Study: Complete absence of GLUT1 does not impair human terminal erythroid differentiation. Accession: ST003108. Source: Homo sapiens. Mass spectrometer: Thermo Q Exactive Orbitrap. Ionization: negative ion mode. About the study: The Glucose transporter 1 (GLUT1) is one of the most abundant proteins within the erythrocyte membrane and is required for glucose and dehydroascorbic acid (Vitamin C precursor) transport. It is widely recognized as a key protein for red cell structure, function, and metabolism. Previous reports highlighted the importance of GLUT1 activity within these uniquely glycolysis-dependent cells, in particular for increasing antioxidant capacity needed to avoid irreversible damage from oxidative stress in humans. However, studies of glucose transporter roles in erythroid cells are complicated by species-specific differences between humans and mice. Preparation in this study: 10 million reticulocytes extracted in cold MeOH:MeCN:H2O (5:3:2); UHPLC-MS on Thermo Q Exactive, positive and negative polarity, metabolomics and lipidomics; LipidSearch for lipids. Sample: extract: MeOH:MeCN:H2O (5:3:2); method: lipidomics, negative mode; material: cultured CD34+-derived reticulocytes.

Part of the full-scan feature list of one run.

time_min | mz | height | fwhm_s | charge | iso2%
1.08 | 154.0616 | 1.6e4 | 12 | - | -
1.08 | 174.9332 | 1.2e4 | 21 | - | -
1.08 | 223.0391 | 1.1e4 | 3 | - | -
1.08 | 193.1088 | 1.1e4 | 7 | - | -
1.09 | 167.1432 | 1.8e4 | 3 | - | -
1.09 | 283.1917 | 1.6e4 | 24 | - | -
1.09 | 139.0753 | 9.8e3 | 7 | - | -
1.10 | 263.1288 | 2.2e4 | 3 | - | -
1.10 | 262.1814 | 1.4e4 | 2 | - | -
1.10 | 177.0773 | 1.2e4 | 4 | - | -
1.11 | 526.2229 | 8.3e4 | 3 | 1 | -
1.12 | 417.2283 | 3.0e4 | 3 | - | -
1.12 | 251.1651 | 1.5e4 | 23 | - | -
1.12 | 352.2495 | 1.4e4 | 2 | - | -
1.12 | 251.1291 | 1.1e4 | 4 | - | -
1.12 | 298.0466 | 1.0e4 | 6 | - | -
1.12 | 207.1384 | 5.1e4 | 5 | - | -
1.12 | 307.1552 | 4.2e4 | 3 | 1 | -
1.12 | 301.1214 | 2.0e4 | 3 | - | -
1.13 | 179.0705 | 2.0e4 | 59 | - | -
1.13 | 348.2182 | 1.4e4 | 2 | - | -
1.13 | 245.1504 | 1.1e4 | 4 | - | -
1.13 | 212.9100 | 9.7e3 | 2 | - | -
1.13 | 200.1286 | 9.2e3 | 3 | - | -
1.13 | 255.2188 | 8.6e3 | 2 | - | -
1.14 | 362.9699 | 6.7e4 | 3 | - | -
1.14 | 976.4845 | 2.4e4 | 2 | - | -
1.14 | 218.9579 | 1.3e4 | 24 | - | -
1.14 | 296.9780 | 1.3e4 | 2 | - | -
1.14 | 174.0011 | 1.1e4 | 13 | - | -
1.14 | 275.1656 | 1.0e4 | 4 | - | -
1.14 | 265.1809 | 9.2e3 | 2 | - | -
1.14 | 361.1328 | 2.8e4 | 2 | - | -
1.14 | 489.2838 | 1.6e4 | 2 | - | -
1.14 | 266.1510 | 1.1e4 | 5 | - | -
1.14 | 143.0815 | 1.1e4 | 17 | - | -
1.14 | 264.1354 | 1.0e4 | 4 | - | -
1.15 | 266.9889 | 6.2e4 | 3 | - | -
1.15 | 268.9858 | 2.1e4 | 3 | - | -
1.15 | 467.3013 | 1.8e4 | 2 | - | -
1.15 | 142.0498 | 1.5e4 | 25 | - | -
1.15 | 204.9398 | 1.2e4 | 19 | - | -
1.15 | 132.0443 | 9.9e3 | 9 | - | -
1.16 | 297.1708 | 2.3e4 | 3 | - | -
1.16 | 227.1076 | 1.6e4 | 15 | - | -
1.16 | 669.4015 | 3.8e4 | 4 | 1 | -
1.16 | 238.8698 | 1.2e4 | 13 | - | -
1.16 | 253.1445 | 1.1e4 | 4 | - | -
1.18 | 569.1722 | 7.3e4 | 3 | 1 | -
1.18 | 695.1688 | 4.9e4 | 3 | 1 | -
1.18 | 601.1655 | 2.5e4 | 3 | - | -
1.18 | 649.1422 | 2.2e4 | 2 | - | -
1.18 | 659.1716 | 1.6e4 | 2 | - | -
1.18 | 182.9495 | 1.1e4 | 11 | - | -
1.18 | 894.1568 | 9.9e3 | 5 | - | -
1.18 | 179.1011 | 9.7e3 | 3 | - | -
1.18 | 214.1526 | 9.6e3 | 16 | - | -
1.18 | 238.1195 | 9.5e3 | 8 | - | -
1.18 | 1227.3386 | 1.8e5 | 3 | 1 | 39
1.18 | 614.1732 | 6.8e4 | 3 | 1 | -
1.18 | 267.1140 | 6.0e4 | 3 | - | -
1.18 | 373.2708 | 4.4e4 | 3 | - | -
1.18 | 299.1351 | 3.3e4 | 4 | - | -
1.18 | 334.0828 | 3.2e4 | 3 | - | -
1.18 | 711.1425 | 2.6e4 | 3 | - | -
1.18 | 255.1003 | 2.5e4 | 4 | - | -
1.18 | 771.2973 | 2.1e4 | 2 | - | -
1.18 | 315.1129 | 1.8e4 | 3 | - | -
1.18 | 223.1085 | 1.5e4 | 25 | - | -
1.18 | 159.0139 | 1.5e4 | 22 | - | -
1.18 | 240.8706 | 1.3e4 | 22 | - | -
1.18 | 200.1286 | 1.1e4 | 5 | - | -
1.18 | 226.1195 | 1.1e4 | 14 | - | -
1.18 | 182.1178 | 1.0e4 | 4 | - | -
1.18 | 243.1349 | 1.0e4 | 8 | - | -
1.18 | 142.9237 | 9.2e3 | 5 | - | -
1.19 | 333.0855 | 2.9e4 | 3 | - | -
1.19 | 162.9389 | 2.4e4 | 23 | - | -
1.19 | 490.2296 | 1.9e4 | 2 | - | -
1.19 | 240.1299 | 1.7e4 | 2 | - | -
1.19 | 171.9460 | 1.1e4 | 2 | - | -
1.19 | 273.1353 | 1.0e4 | 6 | - | -
1.19 | 321.0835 | 1.5e4 | 2 | - | -
1.19 | 144.0443 | 1.1e4 | 3 | - | -
1.20 | 211.0972 | 1.3e4 | 14 | - | -
1.21 | 158.0812 | 2.1e4 | 27 | - | -
1.21 | 215.0924 | 1.7e4 | 26 | - | -
1.21 | 166.0500 | 1.2e4 | 5 | - | -
1.21 | 245.1182 | 2.1e4 | 3 | - | -
1.21 | 239.0668 | 1.1e4 | 3 | - | -
1.22 | 219.1749 | 1.7e5 | 3 | 1 | -
1.22 | 218.1672 | 1.7e4 | 2 | - | -
1.22 | 345.1682 | 1.2e4 | 3 | - | -
1.22 | 299.0440 | 1.1e4 | 21 | - | -
1.23 | 409.2230 | 1.9e4 | 3 | - | -
1.23 | 142.0862 | 1.2e4 | 23 | - | -
1.23 | 1157.1679 | 1.0e4 | 4 | - | -
1.23 | 224.1288 | 9.4e3 | 5 | - | -
1.24 | 213.0552 | 2.1e4 | 3 | - | -
1.24 | 562.9058 | 9.4e3 | 3 | - | -
1.24 | 481.0421 | 1.3e4 | 2 | - | -
1.24 | 370.9229 | 1.2e4 | 3 | - | -
1.24 | 184.9849 | 8.4e3 | 4 | - | -
1.25 | 235.9686 | 1.9e4 | 6 | - | -
1.25 | 345.1560 | 1.9e4 | 3 | - | -
1.25 | 287.1142 | 1.4e4 | 3 | - | -
1.25 | 221.1178 | 8.6e3 | 3 | - | -
1.26 | 267.1140 | 1.0e5 | 3 | 1 | -
1.26 | 350.2338 | 7.3e4 | 3 | 1 | -
1.26 | 815.1790 | 1.0e4 | 5 | - | -
1.26 | 178.9593 | 1.0e4 | 5 | - | -
1.26 | 271.1916 | 9.9e3 | 6 | - | -
1.26 | 257.1397 | 8.6e3 | 3 | - | -
1.26 | 261.1501 | 2.3e4 | 3 | - | -
1.26 | 219.0067 | 2.2e4 | 27 | - | -
1.26 | 335.9749 | 1.0e4 | 9 | - | -
1.26 | 238.1195 | 9.2e3 | 4 | - | -
1.27 | 288.1428 | 5.6e4 | 2 | - | -
1.27 | 365.1968 | 2.1e4 | 2 | - | -
1.27 | 610.3365 | 2.0e4 | 7 | - | -
1.27 | 411.2866 | 1.4e4 | 2 | - | -
1.27 | 160.0969 | 1.1e4 | 6 | - | -
1.27 | 148.9690 | 9.4e3 | 5 | - | -
1.28 | 309.1709 | 1.4e5 | 3 | 1 | -
1.28 | 285.2071 | 3.3e4 | 5 | - | -
1.28 | 332.1329 | 1.8e4 | 2 | - | -
1.28 | 173.0810 | 1.7e4 | 25 | - | -
1.28 | 235.1702 | 1.3e4 | 5 | - | -
1.28 | 235.9638 | 1.2e4 | 6 | - | -
1.28 | 811.5322 | 1.1e4 | 14 | - | -
1.28 | 287.2228 | 1.0e4 | 2 | - | -
1.28 | 167.0897 | 9.8e3 | 3 | - | -
1.28 | 281.1760 | 2.9e4 | 5 | - | -
1.28 | 222.0768 | 2.8e4 | 3 | - | -
1.28 | 279.1602 | 2.8e4 | 4 | - | -
1.28 | 241.0719 | 1.9e4 | 7 | - | -
1.28 | 483.1515 | 1.2e4 | 5 | - | -
1.28 | 181.1226 | 1.1e4 | 9 | - | -
1.28 | 179.1069 | 9.4e3 | 3 | - | -
1.29 | 785.1729 | 5.9e4 | 3 | - | -
1.29 | 193.1591 | 3.4e4 | 3 | - | -
1.29 | 373.1422 | 3.4e4 | 3 | - | -
1.29 | 313.2386 | 3.2e4 | 4 | - | -
1.29 | 379.1552 | 1.7e4 | 2 | - | -
1.29 | 234.9634 | 9.3e3 | 8 | - | -
1.30 | 477.2132 | 1.6e4 | 13 | - | -
1.30 | 189.9788 | 1.3e4 | 17 | - | -
1.30 | 212.9100 | 1.1e4 | 13 | - | -
1.30 | 227.9895 | 1.0e4 | 7 | - | -
1.30 | 1085.1288 | 9.6e3 | 5 | - | -
1.30 | 333.2070 | 8.4e3 | 3 | - | -
1.31 | 240.9685 | 2.8e4 | 34 | - | -
1.31 | 167.0704 | 2.8e4 | 5 | - | -
1.31 | 143.9903 | 2.0e4 | 28 | - | -
1.31 | 205.1592 | 1.5e4 | 6 | - | -
1.31 | 219.1135 | 1.2e4 | 4 | - | -
1.31 | 201.0345 | 1.1e4 | 15 | - | -
1.31 | 246.9394 | 1.1e4 | 4 | - | -
1.31 | 253.1444 | 1.0e4 | 9 | - | -
1.32 | 166.0626 | 1.1e5 | 3 | - | -
1.32 | 151.0390 | 4.5e4 | 3 | - | -
1.32 | 243.1964 | 2.9e4 | 11 | - | -
1.32 | 180.0658 | 1.3e4 | 5 | - | -
1.32 | 158.0893 | 1.0e4 | 14 | - | -
1.32 | 392.9650 | 1.0e4 | 10 | - | -
1.32 | 894.1567 | 9.9e3 | 6 | - | -
1.32 | 130.0861 | 9.0e3 | 5 | - | -
1.32 | 234.9879 | 8.6e3 | 3 | - | -
1.33 | 475.2009 | 2.9e4 | 2 | - | -
1.33 | 267.1714 | 1.3e4 | 17 | - | -
1.33 | 353.2333 | 1.2e4 | 5 | - | -
1.33 | 162.0186 | 1.1e4 | 13 | - | -
1.33 | 369.9250 | 9.6e3 | 6 | - | -
1.33 | 201.0764 | 8.9e3 | 12 | - | -
1.33 | 448.3069 | 7.4e4 | 2 | 1 | -
1.33 | 187.0091 | 2.1e4 | 26 | - | -
1.33 | 427.2336 | 2.0e4 | 2 | - | -
1.33 | 238.9125 | 1.9e4 | 23 | - | -
1.33 | 312.2264 | 1.4e4 | 2 | - | -
1.33 | 237.9780 | 1.3e4 | 10 | - | -
1.33 | 815.1779 | 8.3e3 | 4 | - | -
1.34 | 193.0863 | 1.3e5 | 4 | 1 | -
1.34 | 327.1353 | 2.1e4 | 2 | - | -
1.34 | 1158.1697 | 1.1e4 | 4 | 1 | -
1.35 | 279.2330 | 3.0e4 | 63 | - | -
1.35 | 522.3438 | 1.6e4 | 2 | - | -
1.35 | 487.2548 | 1.6e4 | 2 | - | -
1.35 | 141.0545 | 1.4e4 | 23 | - | -
1.35 | 271.1189 | 1.4e4 | 2 | - | -
1.35 | 219.1386 | 1.2e4 | 2 | - | -
1.35 | 252.1353 | 9.5e3 | 12 | - | -
1.35 | 241.1555 | 8.8e3 | 5 | - | -
1.35 | 311.1866 | 1.4e5 | 2 | 1 | -
1.35 | 243.1600 | 6.7e4 | 4 | - | -
1.35 | 495.2598 | 3.0e4 | 2 | - | -
1.35 | 289.1297 | 2.7e4 | 3 | - | -
1.35 | 267.1966 | 2.2e4 | 4 | - | -
1.35 | 201.0172 | 1.3e4 | 21 | - | -
1.35 | 217.0135 | 1.1e4 | 19 | - | -
1.35 | 237.9501 | 8.4e3 | 3 | - | -
1.36 | 291.1603 | 6.1e4 | 4 | - | -
1.36 | 349.2022 | 3.9e4 | 2 | - | -
1.36 | 207.1021 | 2.1e4 | 3 | - | -
1.37 | 394.9757 | 2.3e4 | 4 | - | -
1.37 | 343.1402 | 1.4e4 | 3 | - | -
1.37 | 383.2076 | 1.2e4 | 2 | - | -
1.37 | 167.0897 | 1.1e4 | 4 | - | -
1.37 | 333.2074 | 9.9e3 | 2 | - | -
1.37 | 215.0509 | 9.1e3 | 11 | - | -
1.38 | 190.0989 | 1.2e5 | 3 | 1 | -
1.38 | 199.1154 | 8.7e4 | 3 | - | -
1.38 | 215.1648 | 2.8e4 | 8 | - | -
1.38 | 237.9734 | 1.5e4 | 14 | - | -
1.38 | 376.0757 | 1.4e4 | 2 | - | -
1.38 | 250.1564 | 1.0e4 | 3 | - | -
1.38 | 177.0661 | 9.9e3 | 5 | - | -
1.38 | 182.9495 | 9.3e3 | 3 | - | -
1.39 | 255.1965 | 1.4e5 | 4 | 1 | -
1.39 | 295.1088 | 1.2e5 | 2 | 1 | -
1.39 | 411.2389 | 6.2e4 | 3 | - | -
1.39 | 376.2493 | 4.2e4 | 2 | - | -
1.39 | 168.0017 | 2.9e4 | 23 | - | -
1.39 | 270.2521 | 1.8e4 | 24 | - | -
1.39 | 969.1720 | 1.7e4 | 2 | - | -
1.39 | 299.0264 | 1.4e4 | 25 | - | -
1.39 | 298.0465 | 1.4e4 | 11 | - | -
1.39 | 335.2231 | 1.3e4 | 3 | - | -
1.39 | 373.0450 | 1.1e4 | 6 | - | -
1.39 | 195.1020 | 8.9e3 | 2 | - | -
1.39 | 283.1105 | 1.6e5 | 2 | - | -
1.39 | 217.0865 | 1.5e5 | 3 | 1 | -
1.39 | 235.9686 | 2.2e4 | 4 | - | -
1.39 | 182.1178 | 8.2e3 | 8 | - | -
1.40 | 182.9205 | 2.2e4 | 24 | - | -
1.40 | 371.2440 | 2.0e4 | 5 | - | -
1.40 | 395.2438 | 1.6e4 | 16 | - | -
1.40 | 230.9771 | 1.2e4 | 11 | - | -
1.40 | 257.1395 | 8.0e3 | 4 | - | -
1.41 | 191.1070 | 9.8e4 | 3 | - | -
1.41 | 945.1583 | 2.1e4 | 5 | - | -
1.41 | 697.1778 | 4.7e4 | 2 | 1 | -
1.41 | 377.9854 | 1.4e4 | 19 | - | -
1.41 | 1178.1773 | 1.1e4 | 16 | - | -
1.41 | 235.9638 | 1.1e4 | 7 | - | -
1.41 | 269.1760 | 9.6e3 | 7 | - | -
1.42 | 306.0766 | 1.3e5 | 3 | - | -
1.42 | 846.4222 | 1.0e5 | 2 | 1 | -
1.42 | 248.0797 | 9.9e4 | 10 | 2 | -
1.42 | 497.1674 | 7.1e4 | 6 | 1 | -
1.42 | 203.0738 | 4.4e4 | 2 | - | -
1.42 | 539.3380 | 4.4e4 | 2 | - | -
1.42 | 273.1530 | 3.0e4 | 2 | - | -
1.42 | 490.2293 | 1.8e4 | 2 | - | -
1.42 | 893.1562 | 1.5e4 | 22 | - | -
1.42 | 282.2519 | 1.3e4 | 23 | - | -
1.42 | 261.1501 | 1.3e4 | 4 | - | -
1.42 | 144.8652 | 1.2e4 | 5 | - | -
1.42 | 181.1226 | 1.2e4 | 7 | - | -
1.43 | 412.9664 | 1.7e5 | 2 | 1 | -
1.43 | 249.1859 | 3.7e4 | 4 | - | -
1.43 | 445.1868 | 3.5e4 | 3 | - | -
1.43 | 417.1918 | 3.1e4 | 10 | - | -
1.43 | 346.9747 | 2.2e4 | 2 | - | -
1.43 | 177.9673 | 1.7e4 | 23 | - | -
1.43 | 255.1601 | 1.2e4 | 14 | - | -
1.43 | 198.0766 | 1.1e4 | 9 | - | -
1.43 | 198.0879 | 1.0e4 | 14 | - | -
1.43 | 148.9691 | 9.9e3 | 3 | - | -
1.43 | 633.3105 | 6.7e4 | 3 | 1 | -
1.43 | 199.0789 | 5.9e4 | 3 | - | -
1.43 | 380.1746 | 3.2e4 | 2 | - | -
1.43 | 247.1006 | 2.7e4 | 2 | - | -
1.43 | 353.1556 | 2.4e4 | 2 | - | -
1.43 | 226.9941 | 2.2e4 | 27 | - | -
1.43 | 237.1127 | 1.5e4 | 3 | - | -
1.43 | 201.0152 | 1.5e4 | 24 | - | -
1.43 | 235.9609 | 1.4e4 | 22 | - | -
1.43 | 343.0371 | 1.2e4 | 12 | - | -
1.43 | 216.9917 | 1.2e4 | 23 | - | -
1.43 | 227.9895 | 1.2e4 | 4 | - | -
1.43 | 242.1839 | 1.0e4 | 16 | - | -
1.43 | 234.9633 | 9.7e3 | 6 | - | -
1.44 | 471.2599 | 7.2e4 | 3 | 1 | -
1.44 | 157.0347 | 3.1e4 | 48 | - | -
1.44 | 190.9852 | 2.7e4 | 34 | - | -
1.44 | 239.2012 | 1.7e4 | 27 | - | -
1.44 | 286.1662 | 1.6e4 | 22 | - | -
1.44 | 213.1128 | 1.4e4 | 23 | - | -
1.44 | 237.9780 | 1.2e4 | 3 | - | -
1.45 | 474.2344 | 4.3e4 | 3 | 1 | -
1.45 | 436.2058 | 4.1e4 | 25 | - | -
1.45 | 253.1808 | 3.9e4 | 4 | - | -
1.45 | 310.1743 | 3.9e4 | 3 | - | -
1.45 | 370.9226 | 1.2e4 | 9 | - | -
1.45 | 367.2124 | 1.2e5 | 3 | 1 | -
1.45 | 323.1864 | 3.4e4 | 2 | - | -
1.45 | 242.2204 | 3.0e4 | 65 | - | -
1.45 | 243.9529 | 2.4e4 | 21 | - | -
1.45 | 372.1662 | 1.5e4 | 2 | - | -
1.45 | 203.9993 | 1.5e4 | 17 | - | -
1.45 | 391.1736 | 1.3e4 | 2 | - | -
1.45 | 201.0346 | 1.1e4 | 4 | - | -
1.45 | 271.1915 | 1.0e4 | 9 | - | -
1.46 | 237.1166 | 4.8e4 | 2 | - | -
1.46 | 478.2528 | 4.1e4 | 6 | - | -
1.46 | 180.9227 | 3.5e4 | 25 | - | -
1.46 | 283.1664 | 3.1e4 | 21 | - | -
1.46 | 228.9789 | 2.4e4 | 15 | - | -
1.46 | 257.2121 | 2.3e4 | 3 | - | -
1.46 | 148.0757 | 2.2e4 | 59 | - | -
1.46 | 378.2415 | 2.0e4 | 20 | - | -
1.46 | 182.0087 | 1.7e4 | 26 | - | -
1.46 | 219.9770 | 1.7e4 | 20 | - | -
1.46 | 174.9537 | 1.6e4 | 23 | - | -
1.46 | 171.0766 | 1.2e4 | 2 | - | -
1.47 | 447.1344 | 4.0e4 | 11 | - | -
1.47 | 197.1176 | 2.4e4 | 27 | - | -
1.47 | 175.0868 | 1.4e4 | 26 | - | -
1.47 | 139.0752 | 1.2e4 | 6 | - | -
1.47 | 191.9831 | 1.1e5 | 96 | - | -
1.47 | 180.0656 | 6.0e4 | 2 | - | -
1.47 | 225.1493 | 5.3e4 | 6 | - | -
1.48 | 381.1655 | 1.3e5 | 5 | - | -
1.48 | 176.9593 | 4.6e4 | 17 | - | -
1.48 | 163.0602 | 2.4e4 | 8 | - | -
1.50 | 236.1050 | 1.8e5 | 5 | - | -
1.50 | 134.8933 | 1.6e5 | 5 | - | -
1.50 | 150.0662 | 1.4e5 | 5 | - | -
1.50 | 137.0708 | 1.2e5 | 85 | - | -
1.50 | 156.9799 | 1.1e5 | 5 | - | -
1.50 | 130.0399 | 1.0e5 | 5 | - | -
1.52 | 236.9767 | 1.8e5 | 69 | - | -
1.52 | 383.1948 | 1.8e5 | 5 | - | -
1.52 | 241.1808 | 1.4e5 | 16 | - | -
1.52 | 197.1540 | 1.2e5 | 5 | - | -
1.52 | 194.9050 | 1.1e5 | 5 | - | -
1.52 | 220.1465 | 9.9e4 | 5 | - | -
1.52 | 155.0813 | 9.3e4 | 5 | - | -
1.52 | 161.9125 | 7.4e4 | 23 | - | -
1.55 | 276.1604 | 1.3e5 | 2 | - | -
1.55 | 333.2066 | 6.6e4 | 2 | - | -
1.55 | 204.1136 | 1.8e4 | 38 | - | -
1.56 | 256.1917 | 1.4e5 | 2 | - | -
1.56 | 380.2804 | 5.6e4 | 2 | - | -
1.56 | 253.1810 | 3.4e4 | 3 | - | -
1.56 | 228.9789 | 2.8e4 | 45 | - | -
1.56 | 180.8586 | 2.8e4 | 16 | - | -
1.56 | 255.0877 | 2.3e4 | 3 | - | -
1.56 | 159.8928 | 2.1e4 | 14 | - | -
1.56 | 182.0087 | 2.0e4 | 60 | - | -
1.56 | 146.0236 | 2.0e4 | 48 | - | -
1.56 | 179.0552 | 1.9e4 | 20 | - | -
1.56 | 281.1755 | 1.3e4 | 4 | - | -
1.57 | 267.1136 | 9.4e4 | 2 | - | -
1.57 | 317.9765 | 3.8e4 | 41 | - | -
1.57 | 192.1137 | 2.3e4 | 17 | - | -
1.57 | 160.8916 | 2.0e4 | 19 | - | -
1.57 | 185.0923 | 1.7e4 | 7 | - | -
1.57 | 206.0930 | 1.6e4 | 25 | - | -
1.57 | 219.1132 | 1.2e4 | 4 | - | -
1.57 | 317.1785 | 2.4e4 | 4 | - | -
1.57 | 187.0090 | 2.3e4 | 32 | - | -
1.57 | 186.1128 | 2.2e4 | 62 | - | -
1.57 | 143.9902 | 2.1e4 | 61 | - | -
1.57 | 224.0315 | 1.8e4 | 5 | - | -
1.57 | 177.8591 | 1.8e4 | 36 | - | -
1.57 | 177.9673 | 1.8e4 | 41 | - | -
1.57 | 174.8600 | 1.7e4 | 9 | - | -
1.57 | 213.9076 | 1.4e4 | 8 | - | -
1.57 | 369.9245 | 1.2e4 | 2 | - | -
1.57 | 139.0500 | 1.1e4 | 2 | - | -
1.58 | 299.2221 | 3.3e4 | 5 | - | -
1.58 | 174.9915 | 3.1e4 | 26 | - | -
1.58 | 202.9867 | 2.2e4 | 30 | - | -
1.58 | 131.0336 | 1.7e4 | 24 | - | -
1.58 | 215.1284 | 1.7e4 | 53 | - | -
1.58 | 978.5041 | 1.6e4 | 2 | - | -
1.58 | 261.1493 | 1.6e4 | 6 | - | -
1.58 | 151.0389 | 1.6e4 | 20 | - | -
1.58 | 164.8944 | 1.5e4 | 8 | - | -
1.58 | 393.9626 | 1.4e4 | 8 | - | -
1.58 | 327.2180 | 1.3e4 | 3 | - | -
1.58 | 191.0931 | 1.2e4 | 4 | - | -
1.59 | 793.3803 | 2.8e4 | 4 | 1 | -
1.59 | 164.0204 | 2.5e4 | 33 | - | -
1.59 | 156.8937 | 1.8e4 | 11 | - | -
1.59 | 243.1599 | 1.8e4 | 55 | - | -
1.59 | 1177.1763 | 1.8e4 | 7 | - | -
1.59 | 239.1398 | 1.6e4 | 25 | - | -
1.59 | 1159.1662 | 1.6e4 | 7 | - | -
1.59 | 214.1444 | 1.6e4 | 40 | - | -
1.59 | 157.0607 | 1.6e4 | 10 | - | -
1.59 | 253.1419 | 7.1e4 | 3 | - | -
1.59 | 180.9226 | 3.8e4 | 66 | - | -
1.59 | 283.0284 | 3.4e4 | 40 | - | -
1.59 | 141.0909 | 3.0e4 | 62 | - | -
1.59 | 295.1374 | 2.6e4 | 8 | - | -
1.59 | 237.9730 | 2.5e4 | 6 | - | -
1.59 | 373.0449 | 2.5e4 | 3 | - | -
1.59 | 348.0984 | 2.1e4 | 2 | - | -
